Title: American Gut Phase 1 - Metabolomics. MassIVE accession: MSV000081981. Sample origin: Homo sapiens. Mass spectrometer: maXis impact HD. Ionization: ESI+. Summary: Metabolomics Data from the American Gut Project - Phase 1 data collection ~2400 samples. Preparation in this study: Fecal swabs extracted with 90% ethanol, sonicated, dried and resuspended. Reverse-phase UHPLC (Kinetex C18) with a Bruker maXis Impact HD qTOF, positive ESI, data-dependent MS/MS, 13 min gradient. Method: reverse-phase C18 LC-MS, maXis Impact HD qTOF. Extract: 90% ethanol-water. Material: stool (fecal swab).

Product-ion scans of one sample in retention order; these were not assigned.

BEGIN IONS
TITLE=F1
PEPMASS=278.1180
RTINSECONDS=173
117.9287 10
138.0343 11
139.0510 11
147.0370 10
155.0478 14
159.0442 15
168.0540 28
204.0679 13
205.0918 17
207.0554 14
227.1020 22
235.0915 10
251.0834 13
278.1212 100
END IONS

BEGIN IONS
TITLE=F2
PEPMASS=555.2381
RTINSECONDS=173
139.9411 5
199.0967 4
233.0673 6
275.1136 4
331.1853 7
495.2292 5
552.2666 5
553.2469 100
555.2366 90
END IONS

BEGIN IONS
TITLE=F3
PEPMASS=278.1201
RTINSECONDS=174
147.0375 9
151.0319 8
152.0580 8
155.0458 9
159.0611 9
161.0650 11
168.0557 14
174.0698 22
183.0752 14
205.0902 27
224.0264 9
247.1035 12
251.0819 9
278.1199 100
END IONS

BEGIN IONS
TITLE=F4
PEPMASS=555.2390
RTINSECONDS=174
451.2119 5
495.2450 11
553.1616 6
553.2464 100
555.2418 63
END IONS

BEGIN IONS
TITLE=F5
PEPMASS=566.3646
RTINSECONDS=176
89.0593 33
133.0856 34
177.1116 14
221.1380 5
547.3324 65
548.3354 16
564.3592 100
566.3638 6
END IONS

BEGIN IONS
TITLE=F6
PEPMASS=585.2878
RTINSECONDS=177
583.2925 46
585.2908 100
END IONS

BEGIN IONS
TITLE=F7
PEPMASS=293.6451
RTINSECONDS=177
161.0643 39
163.0282 41
181.0382 13
183.0753 17
189.0434 34
196.0870 18
205.0902 16
207.0537 81
218.0996 32
233.0697 38
249.1147 25
251.0793 66
271.1296 100
277.0961 66
END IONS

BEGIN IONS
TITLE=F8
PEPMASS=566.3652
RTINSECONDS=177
89.0592 31
133.0853 35
177.1117 16
547.3325 69
548.3362 15
564.3591 100
566.3657 7
END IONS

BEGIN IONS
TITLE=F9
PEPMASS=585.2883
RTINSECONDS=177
525.2885 5
583.2935 100
585.2893 57
END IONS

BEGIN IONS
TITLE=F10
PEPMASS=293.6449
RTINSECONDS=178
145.0163 21
161.0626 27
163.0273 15
181.0376 17
183.0785 30
196.0838 18
205.0914 19
207.0559 27
218.0996 13
227.1016 17
233.0711 16
251.0798 37
271.1302 100
277.0950 33
END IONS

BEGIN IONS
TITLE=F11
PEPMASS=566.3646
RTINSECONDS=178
89.0591 30
133.0854 32
177.1113 13
221.1375 4
547.3324 67
548.3354 18
564.3597 100
566.3640 6
END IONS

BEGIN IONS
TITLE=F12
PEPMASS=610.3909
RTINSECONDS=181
89.0591 28
133.0855 26
177.1117 11
591.3585 47
592.3618 13
608.3843 100
610.3910 7
END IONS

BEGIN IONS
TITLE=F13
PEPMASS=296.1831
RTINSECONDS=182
80.0539 14
89.0587 94
102.0673 19
111.0727 4
124.0803 17
133.0848 100
146.0934 12
155.0983 13
177.1116 28
221.1360 6
END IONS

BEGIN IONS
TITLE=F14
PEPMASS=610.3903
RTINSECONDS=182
89.0592 31
133.0855 33
177.1121 12
591.3585 43
592.3618 13
608.3847 100
610.3893 6
END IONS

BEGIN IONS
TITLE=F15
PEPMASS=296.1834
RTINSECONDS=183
80.0537 16
87.0418 5
89.0592 100
90.0609 7
102.0674 12
124.0802 32
133.0857 60
142.0904 5
155.0975 15
164.1035 5
177.1098 26
178.1162 6
221.1401 6
END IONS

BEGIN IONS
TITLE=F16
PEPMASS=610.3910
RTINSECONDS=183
89.0592 27
133.0856 29
177.1114 11
591.3586 49
592.3627 15
608.3854 100
610.3907 7
END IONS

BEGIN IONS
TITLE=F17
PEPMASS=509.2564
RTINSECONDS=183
89.0574 5
133.0851 4
138.1458 3
187.0148 2
205.0517 2
207.0673 2
315.0466 3
424.6504 4
449.2460 3
457.1747 3
488.1681 2
501.7537 3
507.2492 8
509.2562 100
END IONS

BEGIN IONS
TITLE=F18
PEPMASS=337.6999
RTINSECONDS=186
89.0588 100
133.0867 44
144.0765 49
163.0276 29
166.0896 39
177.1108 30
188.1019 35
207.0531 43
233.0682 32
251.0799 51
277.0981 43
293.1422 31
315.1564 61
315.6588 27
END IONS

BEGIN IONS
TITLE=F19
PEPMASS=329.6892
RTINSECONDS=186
89.0592 100
90.0620 5
107.0686 5
133.0845 46
134.0905 7
144.0764 81
166.0895 46
175.0939 8
177.1119 32
188.1031 34
210.1164 11
221.1375 10
END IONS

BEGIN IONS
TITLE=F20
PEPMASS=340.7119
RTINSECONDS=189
80.0542 24
89.0591 100
102.0669 25
107.0696 4
111.0716 5
124.0814 23
133.0856 90
134.0866 5
146.0942 7
155.0990 25
168.1052 4
177.1124 41
199.1246 7
221.1379 9
END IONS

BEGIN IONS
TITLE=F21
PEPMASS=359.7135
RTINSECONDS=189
89.0592 100
133.0851 70
144.0766 46
166.0902 70
177.1120 35
188.1041 52
207.0528 14
210.1166 25
233.0695 14
254.1456 13
277.0939 17
337.1714 12
351.2013 43
351.7018 17
END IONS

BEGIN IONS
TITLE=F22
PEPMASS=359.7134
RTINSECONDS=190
89.0592 100
133.0853 57
144.0772 48
166.0907 61
177.1108 28
188.1037 46
207.0535 12
210.1174 35
221.1341 11
232.1300 19
251.0801 10
254.1438 9
337.1700 19
351.2019 49
END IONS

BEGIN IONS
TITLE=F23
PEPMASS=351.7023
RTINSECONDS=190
89.0588 100
90.0624 9
107.0711 4
133.0853 50
134.0892 4
144.0775 74
166.0901 47
177.1114 23
178.1144 6
188.1029 39
210.1154 17
221.1350 7
283.1731 8
END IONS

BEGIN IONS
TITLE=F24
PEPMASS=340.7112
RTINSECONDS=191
80.0541 21
89.0591 100
90.0628 5
102.0663 18
124.0798 20
133.0856 95
134.0889 7
146.0931 13
155.0983 32
164.1049 6
168.1066 5
177.1121 45
199.1259 8
221.1380 10
END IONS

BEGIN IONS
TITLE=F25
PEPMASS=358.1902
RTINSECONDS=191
89.0590 88
103.0401 17
133.0840 100
144.0774 54
166.0909 95
177.1101 46
188.1024 46
210.1172 44
221.1369 17
233.0682 20
240.1191 15
251.0810 28
340.2103 36
351.2007 37
END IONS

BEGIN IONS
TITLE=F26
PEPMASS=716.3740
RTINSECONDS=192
143.0820 4
263.0774 6
340.1295 3
460.1931 3
503.1414 3
591.3544 3
639.1643 3
657.3641 30
657.7655 4
658.3686 9
713.4205 6
714.1779 3
714.2573 4
716.3747 100
END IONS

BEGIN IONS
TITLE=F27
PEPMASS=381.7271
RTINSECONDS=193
89.0588 100
133.0853 67
144.0766 29
166.0907 35
177.1118 38
188.1026 32
207.0554 13
210.1184 29
221.1367 12
232.1295 15
251.0817 10
359.1849 13
373.2149 53
373.7127 9
END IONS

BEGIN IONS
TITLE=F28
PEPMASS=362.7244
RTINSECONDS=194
80.0539 15
87.0427 8
89.0593 100
102.0667 23
111.0719 5
124.0803 23
133.0852 98
134.0895 9
146.0923 18
155.0979 33
177.1118 48
178.1111 6
199.1246 9
221.1376 7
END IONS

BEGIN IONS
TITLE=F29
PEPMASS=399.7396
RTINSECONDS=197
87.0449 12
89.0590 87
102.0669 21
103.0363 20
133.0852 100
155.0990 15
175.0963 13
177.1122 40
199.1241 27
221.1366 37
243.1520 29
263.1458 12
384.2448 39
384.7409 13
END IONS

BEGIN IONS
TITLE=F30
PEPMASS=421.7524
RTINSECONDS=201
87.0429 16
89.0581 100
103.0368 27
131.0697 15
133.0854 89
166.0869 18
175.0974 18
177.1089 45
199.1254 24
206.1126 13
235.1195 17
243.1535 12
406.2500 21
419.2241 13
END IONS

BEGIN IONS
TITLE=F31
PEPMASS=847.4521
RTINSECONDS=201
159.0804 4
245.1624 4
286.0340 4
319.1445 5
464.1666 3
475.0912 3
608.3431 4
622.3838 4
757.1616 4
789.4546 8
806.1892 4
843.5026 12
844.5059 3
847.4553 100
END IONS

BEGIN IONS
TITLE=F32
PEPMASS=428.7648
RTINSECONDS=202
80.0549 10
87.0424 13
89.0594 100
102.0673 17
107.0714 6
124.0806 19
131.0690 7
133.0848 97
134.0888 6
146.0943 13
155.0996 32
177.1135 44
199.1270 17
221.1395 13
END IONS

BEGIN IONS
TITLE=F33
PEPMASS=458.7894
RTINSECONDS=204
89.0590 95
133.0847 100
144.0752 10
155.0990 10
166.0905 18
177.1118 60
188.1028 21
199.1255 19
210.1159 10
221.1394 27
232.1307 9
243.1502 16
450.2776 13
457.2351 23
END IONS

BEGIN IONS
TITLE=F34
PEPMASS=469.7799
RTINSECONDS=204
89.0594 90
133.0853 92
144.0749 28
166.0897 44
177.1117 57
188.1034 58
210.1156 26
221.1384 21
232.1307 26
254.1447 22
450.2819 20
458.7886 18
461.2673 100
461.7679 29
END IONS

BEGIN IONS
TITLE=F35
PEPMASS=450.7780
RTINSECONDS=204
80.0538 14
87.0427 9
89.0592 87
102.0675 16
124.0798 19
133.0853 100
134.0905 8
146.0929 8
155.0989 31
164.1023 11
177.1123 55
199.1225 15
221.1384 18
265.1664 6
END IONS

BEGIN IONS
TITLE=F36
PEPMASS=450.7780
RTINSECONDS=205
80.0540 11
87.0448 7
89.0590 93
102.0668 13
124.0820 16
131.0701 8
133.0856 100
134.0902 6
142.0910 6
146.0925 10
155.0972 20
177.1122 62
199.1238 26
221.1384 15
END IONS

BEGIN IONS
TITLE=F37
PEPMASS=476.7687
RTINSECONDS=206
89.0582 67
102.0694 26
103.0398 49
131.0668 21
133.0839 86
177.1116 100
210.1158 44
217.1079 42
221.1358 49
239.1144 20
265.1684 37
437.2370 24
465.7737 17
468.2572 39
END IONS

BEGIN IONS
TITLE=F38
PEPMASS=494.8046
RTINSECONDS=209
80.0536 14
87.0420 16
89.0591 100
102.0666 13
124.0797 14
133.0854 92
134.0865 10
146.0946 9
155.0999 22
177.1122 62
199.1223 12
221.1385 28
243.1512 13
309.1895 9
END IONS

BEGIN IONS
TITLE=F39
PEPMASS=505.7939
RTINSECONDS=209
89.0593 100
133.0853 86
134.0875 10
144.0777 14
155.1005 8
166.0884 18
175.0955 9
177.1116 37
188.1050 25
199.1226 9
210.1167 22
221.1387 14
232.1296 10
243.1555 8
END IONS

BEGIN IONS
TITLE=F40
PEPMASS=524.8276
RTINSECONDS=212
89.0587 100
133.0857 88
144.0768 13
155.0988 15
177.1117 55
188.1036 14
199.1255 23
210.1170 16
221.1379 24
232.1310 10
243.1521 11
254.1425 10
516.8201 10
523.2662 17
END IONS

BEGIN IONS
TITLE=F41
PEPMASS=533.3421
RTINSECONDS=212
87.0428 16
89.0601 70
103.0358 12
133.0856 100
144.0781 18
166.0935 23
177.1125 36
188.1036 22
210.1177 18
221.1394 19
232.1270 15
254.1428 13
527.3027 26
531.2875 13
END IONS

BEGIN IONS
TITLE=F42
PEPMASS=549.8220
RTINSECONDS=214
89.0588 100
124.0800 11
133.0854 74
134.0885 10
166.0925 13
177.1117 45
188.1018 20
199.1242 13
210.1145 16
221.1387 18
232.1317 23
254.1422 8
276.1534 11
309.1873 10
END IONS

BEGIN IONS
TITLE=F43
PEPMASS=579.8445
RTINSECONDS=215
89.0590 75
133.0847 74
166.0915 21
177.1122 45
188.1015 20
210.1154 22
221.1363 19
232.1301 23
568.8561 29
569.3547 27
571.3325 82
571.8350 61
577.8655 19
579.8430 100
END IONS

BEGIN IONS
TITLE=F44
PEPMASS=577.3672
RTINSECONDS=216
89.0590 87
133.0853 100
144.0763 15
166.0894 17
177.1108 46
188.1029 18
221.1383 14
232.1312 21
568.8536 37
569.3623 24
571.3329 48
571.8325 18
572.3314 12
577.3664 17
END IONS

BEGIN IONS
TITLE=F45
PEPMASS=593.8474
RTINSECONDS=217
89.0590 85
133.0852 100
144.0783 10
166.0897 22
177.1110 59
178.1183 11
188.1023 25
210.1159 24
221.1382 32
232.1308 10
243.1540 11
254.1425 17
265.1640 10
590.8650 12
END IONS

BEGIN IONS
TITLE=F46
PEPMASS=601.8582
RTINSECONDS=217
89.0588 79
133.0849 90
177.1131 34
199.1252 14
210.1134 17
221.1401 24
254.1430 20
590.8674 32
591.3724 24
593.3461 65
593.8470 29
599.3792 19
599.8883 25
601.8583 100
END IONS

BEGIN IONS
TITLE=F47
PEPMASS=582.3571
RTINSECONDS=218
80.0530 9
89.0594 63
111.0723 10
133.0850 100
134.0875 9
155.0992 26
177.1115 69
199.1273 15
221.1359 26
243.1536 32
265.1606 16
283.1740 10
571.3312 12
580.3426 8
END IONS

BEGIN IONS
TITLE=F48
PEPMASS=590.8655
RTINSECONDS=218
80.0528 11
89.0598 82
103.0375 26
131.0672 13
133.0854 100
146.0980 12
177.1101 59
178.1171 16
221.1377 44
243.1524 19
254.1496 31
265.1617 21
589.3141 12
590.8647 17
END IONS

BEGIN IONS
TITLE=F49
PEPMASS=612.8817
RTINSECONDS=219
87.0456 21
89.0595 75
133.0854 100
144.0769 12
166.0894 12
177.1119 73
199.1259 18
210.1145 15
221.1393 26
232.1300 24
243.1578 13
276.1533 12
611.3284 38
612.8805 23
END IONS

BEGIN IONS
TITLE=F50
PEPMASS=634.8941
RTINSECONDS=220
89.0590 94
133.0850 100
155.0988 16
175.0958 9
177.1117 58
199.1283 10
210.1189 10
221.1405 21
243.1527 15
283.1718 9
298.1775 11
626.3837 9
633.3387 34
634.8951 17
END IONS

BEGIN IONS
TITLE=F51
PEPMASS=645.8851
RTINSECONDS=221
89.0583 39
133.0851 70
166.0894 16
177.1104 46
221.1354 12
254.1425 13
265.1623 10
634.8959 23
635.3847 13
637.3731 17
637.8741 15
643.4068 30
643.9094 18
645.8841 100
END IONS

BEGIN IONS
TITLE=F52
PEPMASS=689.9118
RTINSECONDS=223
87.0450 8
89.0600 32
133.0867 46
144.0749 10
166.0892 8
177.1116 18
678.9240 18
679.4178 14
679.9239 9
681.4019 26
682.4092 9
687.4341 54
687.9349 30
689.9150 100
END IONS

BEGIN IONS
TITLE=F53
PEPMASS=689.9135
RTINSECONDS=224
89.0592 72
131.0712 15
133.0851 66
166.0875 22
177.1107 50
219.1177 13
254.1422 15
298.1698 16
678.9186 37
679.4229 23
681.9084 14
687.4311 38
687.9305 16
689.9097 100
END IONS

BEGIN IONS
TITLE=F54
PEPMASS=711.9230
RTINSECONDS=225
89.0575 17
133.0862 22
166.0938 12
177.1129 29
188.1022 14
243.1625 10
700.9327 11
701.4282 11
702.4156 9
703.4116 15
703.9134 19
709.4504 38
709.9586 25
711.9219 100
END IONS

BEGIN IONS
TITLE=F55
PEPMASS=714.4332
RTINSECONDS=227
80.0537 21
87.0419 22
89.0592 58
124.0814 19
133.0869 100
177.1123 48
199.1243 15
243.1528 22
265.1599 29
343.1889 19
703.4288 20
711.9135 41
712.4357 34
712.9323 29
END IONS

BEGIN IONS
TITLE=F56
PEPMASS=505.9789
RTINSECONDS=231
89.0600 100
102.0665 11
111.0713 9
117.0883 11
124.0811 24
131.0716 9
133.0850 68
146.0939 15
155.0988 35
168.1129 19
177.1104 43
199.1261 17
221.1403 31
243.1472 17
END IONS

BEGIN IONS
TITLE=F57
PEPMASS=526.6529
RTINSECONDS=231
89.0595 86
133.0852 81
144.0772 22
146.0946 27
155.0998 24
166.0906 41
168.1083 19
177.1120 100
178.1122 17
188.1042 25
199.1232 17
210.1153 23
215.1250 24
221.1386 26
END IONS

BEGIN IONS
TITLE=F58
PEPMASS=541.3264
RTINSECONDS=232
89.0586 45
102.0681 13
133.0854 47
144.0762 10
177.1133 48
188.1017 12
199.1258 10
215.1275 100
216.1350 10
221.1365 15
259.1539 10
303.1788 13
347.2052 9
523.3080 17
END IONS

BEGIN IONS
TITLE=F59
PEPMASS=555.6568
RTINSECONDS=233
89.0600 28
133.0849 39
144.0766 10
146.0941 8
177.1113 30
188.1067 7
215.1277 100
221.1398 10
259.1550 21
298.1687 9
523.3103 22
524.3285 7
541.3203 28
550.3127 6
END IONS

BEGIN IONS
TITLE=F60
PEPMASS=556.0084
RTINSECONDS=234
89.0596 85
102.0681 25
133.0853 76
146.0977 19
155.1026 20
177.1122 47
188.1032 18
199.1250 17
210.1199 14
215.1253 100
221.1381 37
265.1648 16
523.3138 19
541.3217 14
END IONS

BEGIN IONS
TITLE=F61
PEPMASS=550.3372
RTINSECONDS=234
80.0548 16
87.0425 15
89.0586 73
102.0678 25
124.0789 24
131.0700 17
133.0851 100
146.0933 24
155.0979 48
168.1098 15
177.1122 90
199.1215 19
221.1365 25
309.1864 18
END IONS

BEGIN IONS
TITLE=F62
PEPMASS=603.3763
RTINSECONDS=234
89.0584 6
133.0832 8
177.1089 4
197.1183 6
215.1276 100
216.1305 10
259.1539 13
303.1783 11
347.2027 4
567.3372 6
585.3457 8
586.3497 5
603.3779 15
END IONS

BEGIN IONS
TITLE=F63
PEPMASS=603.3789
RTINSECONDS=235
89.0592 11
133.0848 11
197.1165 7
215.1279 100
216.1308 15
259.1546 14
303.1786 19
347.2023 6
567.3364 18
568.3388 9
585.3000 4
585.3470 15
586.3490 4
603.3764 24
END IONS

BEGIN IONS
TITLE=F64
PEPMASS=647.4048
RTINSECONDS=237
89.0592 11
125.0961 4
133.0849 11
177.1079 4
197.1153 8
215.1267 100
216.1318 12
259.1548 22
303.1796 11
347.2072 9
611.3671 11
612.3629 4
629.3745 13
647.4068 32
END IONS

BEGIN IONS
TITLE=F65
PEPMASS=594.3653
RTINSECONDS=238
87.0426 26
89.0581 100
124.0800 60
131.0699 30
133.0842 68
155.1013 32
177.1110 92
199.1250 47
221.1374 30
243.1526 28
254.1423 25
299.1723 43
591.3257 38
592.3322 32
END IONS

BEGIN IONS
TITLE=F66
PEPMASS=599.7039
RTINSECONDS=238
80.0543 23
87.0410 20
89.0602 100
124.0814 25
133.0836 61
144.0762 22
155.0994 22
166.0915 36
177.1094 56
188.1054 25
215.1234 28
221.1357 31
265.1684 17
280.1878 18
END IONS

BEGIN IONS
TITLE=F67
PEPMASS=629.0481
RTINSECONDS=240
89.0583 55
124.0795 17
133.0849 100
144.0762 15
146.0938 17
177.1120 76
190.1201 15
215.1292 42
221.1385 41
232.1269 23
233.7937 15
239.1133 25
243.1499 22
259.1628 15
END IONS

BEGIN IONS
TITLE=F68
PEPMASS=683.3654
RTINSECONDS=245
133.0839 16
192.1022 16
194.1199 19
204.1036 21
220.0956 13
266.1025 100
267.1039 20
293.1848 17
303.1706 52
319.1988 14
329.1859 23
391.1848 48
392.1902 15
683.3654 23
END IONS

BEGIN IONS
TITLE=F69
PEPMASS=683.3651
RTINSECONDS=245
178.0858 14
194.1168 27
204.1040 19
220.0981 19
266.1006 84
293.1889 30
303.1704 55
319.2007 29
329.1855 24
389.1727 17
391.1846 100
392.1915 28
681.3489 18
683.3667 35
END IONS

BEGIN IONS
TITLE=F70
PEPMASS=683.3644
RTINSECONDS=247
176.1049 12
192.1040 13
194.1156 19
204.1010 19
220.0974 17
266.1018 100
267.1020 20
303.1685 28
319.1983 13
320.2015 12
389.1758 13
391.1848 52
392.1949 13
683.3628 15
END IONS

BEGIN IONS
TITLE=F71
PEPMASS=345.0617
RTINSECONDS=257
149.0991 3
151.1136 3
165.0200 3
181.0128 4
200.0487 4
244.0400 4
272.0281 3
274.0443 6
284.7277 3
301.0336 4
329.0346 7
330.0380 54
331.0457 10
345.0625 100
END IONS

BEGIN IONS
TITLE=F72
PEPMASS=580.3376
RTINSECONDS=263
202.1213 4
315.1979 3
320.1810 4
441.2075 4
453.7993 3
455.9889 3
463.2474 3
481.2473 3
522.2787 3
563.3238 3
577.1957 3
577.2888 3
578.4197 5
580.3369 100
END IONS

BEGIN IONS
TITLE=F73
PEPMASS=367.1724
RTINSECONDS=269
92.8964 9
105.0713 9
143.1048 14
158.0684 9
247.0896 9
247.1301 14
248.1483 8
283.1541 9
307.1233 7
307.1542 18
340.3102 13
365.1564 19
365.1959 17
367.1745 100
END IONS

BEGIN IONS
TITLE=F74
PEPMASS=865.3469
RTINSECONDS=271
119.0862 10
131.0842 9
133.0870 10
146.0896 12
193.0515 12
326.2224 9
386.0885 11
419.5009 12
441.2194 13
578.0210 13
861.3894 10
862.3843 14
863.5338 11
865.3474 100
END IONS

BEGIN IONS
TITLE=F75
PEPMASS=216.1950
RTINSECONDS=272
88.0467 6
95.0858 8
140.9998 7
150.0028 6
151.1444 8
155.1277 8
156.1700 23
162.9915 7
164.1546 7
174.1864 100
198.1879 7
216.1988 81
END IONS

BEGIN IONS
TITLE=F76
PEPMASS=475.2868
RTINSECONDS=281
89.0649 8
142.9433 7
159.0913 8
168.0929 8
181.1657 8
201.1301 12
207.0620 13
225.1736 8
245.0811 8
399.1983 9
419.1142 7
421.2777 8
443.1412 7
475.2856 100
END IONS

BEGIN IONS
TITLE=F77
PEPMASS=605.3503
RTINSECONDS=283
86.0949 13
89.0610 21
145.1039 14
201.0976 12
290.9095 13
305.1742 12
309.1483 14
455.1186 13
458.2288 11
464.2418 16
489.1988 19
489.2294 14
527.2490 24
605.3503 100
END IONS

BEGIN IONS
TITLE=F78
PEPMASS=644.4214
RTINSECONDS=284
133.0850 28
169.1235 49
177.1124 37
183.1333 13
221.1408 20
254.1475 13
287.1687 17
301.1983 16
461.2820 21
627.4005 32
628.3946 15
641.3976 13
642.2772 17
644.4244 100
END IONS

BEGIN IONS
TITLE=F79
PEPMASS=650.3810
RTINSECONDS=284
115.9559 30
121.0963 34
129.0801 34
133.0857 49
179.0957 30
183.1170 30
187.1547 29
329.8769 29
406.2690 29
485.1495 30
591.8135 34
644.3680 44
646.4396 36
650.3733 100
END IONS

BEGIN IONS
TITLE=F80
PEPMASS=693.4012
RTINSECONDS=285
81.0670 7
89.0588 13
133.0867 6
160.0898 6
177.1117 7
243.1497 7
331.0714 11
383.0911 6
393.0643 6
407.2115 6
417.2252 6
682.3522 6
691.4585 13
693.4022 100
END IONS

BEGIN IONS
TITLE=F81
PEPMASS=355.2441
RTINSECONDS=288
81.0695 5
109.0620 5
172.0455 5
177.1186 5
181.0344 5
185.0569 7
213.0381 5
251.1535 6
259.0956 6
289.0726 5
301.9478 6
337.1890 6
339.2169 5
355.2473 100
END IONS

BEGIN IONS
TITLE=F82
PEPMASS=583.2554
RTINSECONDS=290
146.0712 7
169.1224 8
223.1588 6
225.1848 7
238.1142 13
241.1787 23
269.1249 6
297.1249 45
298.1299 7
403.1801 10
567.3825 9
580.3222 7
581.3011 6
583.2593 100
END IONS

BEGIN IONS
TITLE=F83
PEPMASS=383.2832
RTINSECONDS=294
171.1377 100
172.1402 11
365.2528 12
END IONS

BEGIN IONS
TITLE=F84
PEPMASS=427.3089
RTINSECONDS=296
171.1377 100
172.1414 15
409.2793 13
END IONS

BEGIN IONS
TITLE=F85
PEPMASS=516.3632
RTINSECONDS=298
133.0858 5
171.1377 100
172.1411 11
497.3320 18
498.3354 5
514.3588 24
END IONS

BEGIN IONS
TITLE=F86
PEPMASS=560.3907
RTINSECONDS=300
89.0588 5
133.0854 5
171.1376 100
172.1414 11
541.3577 18
542.3615 5
558.3854 39
END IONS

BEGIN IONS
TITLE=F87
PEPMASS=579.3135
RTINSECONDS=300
99.1181 3
133.0833 2
171.1376 17
196.0907 2
312.1804 2
401.2945 5
407.1804 4
457.3243 2
483.2885 5
506.4957 2
521.3309 3
576.3212 4
577.3193 40
579.3158 100
END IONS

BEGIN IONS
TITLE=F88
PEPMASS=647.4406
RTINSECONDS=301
89.0591 6
133.0855 8
171.1375 100
172.1412 12
629.4108 13
630.4144 5
647.4401 22
END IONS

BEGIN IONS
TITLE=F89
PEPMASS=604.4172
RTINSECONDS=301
89.0593 4
133.0855 6
171.1377 100
172.1413 12
585.3850 20
586.3878 6
602.4109 60
END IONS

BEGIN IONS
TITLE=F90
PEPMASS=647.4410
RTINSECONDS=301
89.0594 6
133.0854 8
171.1376 100
172.1409 9
629.4108 20
630.4163 7
647.4419 34
END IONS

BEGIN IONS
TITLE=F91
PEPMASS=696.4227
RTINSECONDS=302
172.1402 2
551.3044 3
696.4231 100
END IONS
